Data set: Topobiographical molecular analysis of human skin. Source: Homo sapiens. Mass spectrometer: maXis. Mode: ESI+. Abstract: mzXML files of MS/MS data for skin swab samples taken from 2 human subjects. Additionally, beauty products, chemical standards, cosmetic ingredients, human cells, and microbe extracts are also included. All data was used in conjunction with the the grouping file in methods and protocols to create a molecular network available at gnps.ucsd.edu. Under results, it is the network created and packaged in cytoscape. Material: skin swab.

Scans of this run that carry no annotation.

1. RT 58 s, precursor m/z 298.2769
121.1045:7 123.1143:8 125.1292:8 165.1722:8 179.1704:7 183.1549:8 198.0061:7 239.2349:20 257.2462:100 258.2567:24 259.2603:8 273.9482:7 275.2586:18 289.2666:7

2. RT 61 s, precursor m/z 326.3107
94.0712:10 103.0738:9 125.0191:9 135.1209:10 153.1671:9 164.1466:9 265.2390:15 267.2670:21 285.2773:100 286.2807:21 303.1816:10 303.2864:28 304.2846:9 312.2398:14

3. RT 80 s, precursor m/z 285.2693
103.0759:90 110.0738:56 125.0947:59 133.0903:69 135.1210:82 144.1101:62 153.1303:100 181.1987:62 187.1696:74 224.0952:62 233.2130:92 243.2305:87 266.2586:97 270.1673:64

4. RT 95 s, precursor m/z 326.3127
101.0613:6 111.1162:7 112.1212:7 125.0948:8 179.8497:6 187.1736:8 249.2275:6 267.2659:10 268.2805:10 285.2775:100 286.2834:24 303.2887:24 304.2903:7 304.3196:6

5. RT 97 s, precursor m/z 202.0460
113.0684:8 114.9726:12 124.1271:9 131.0603:14 135.9444:9 153.9679:7 163.9455:7 169.0866:15 175.0354:15 176.9719:11 177.9828:7 182.9558:7 183.1037:13 202.0422:100

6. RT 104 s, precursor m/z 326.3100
103.0759:9 109.1053:13 117.0889:8 121.1045:9 167.1790:9 193.2014:8 247.0508:8 251.1142:8 285.2790:100 286.2807:11 287.2825:9 303.2897:13 311.2009:8 318.3011:9

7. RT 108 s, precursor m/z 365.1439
167.0686:42 169.0479:53 205.0648:72 207.1426:53 211.0438:53 247.1133:53 268.0050:67 279.0293:56 301.1431:92 302.1488:53 310.8292:64 314.2174:53 324.1698:100 329.3991:58

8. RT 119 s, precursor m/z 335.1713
118.0629:6 120.0783:6 130.0505:7 139.0385:7 149.0592:6 152.0570:6 185.0837:6 223.0874:7 250.0190:6 274.1884:7 287.0769:6 303.2418:8 333.1284:6 335.1680:100

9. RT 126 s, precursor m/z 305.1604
94.0387:9 122.0348:8 132.0831:6 133.0836:5 137.0594:38 137.1298:5 138.0615:10 139.0677:8 149.1269:5 152.0963:5 243.1788:6 273.1099:6 303.0862:6 305.1573:100

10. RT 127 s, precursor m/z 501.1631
110.0739:10 119.0154:8 137.0591:21 147.0367:8 212.9864:9 255.1188:9 285.1099:8 287.0300:8 319.6577:10 343.0991:8 373.1235:8 443.3130:9 494.5459:8 501.1563:100

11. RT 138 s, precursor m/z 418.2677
133.0850:16 145.0867:27 149.9901:8 189.1104:17 195.1219:10 196.1362:9 207.1237:13 240.1561:11 313.1913:10 339.1040:9 358.0667:9 401.2377:100 402.2381:23 418.2660:16

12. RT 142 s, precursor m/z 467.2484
181.0515:9 187.0744:8 199.0623:7 209.0814:8 235.0139:7 246.0862:8 254.1067:8 281.1314:11 283.1541:8 307.1145:10 315.1803:9 319.2169:8 352.1546:9 467.2445:100
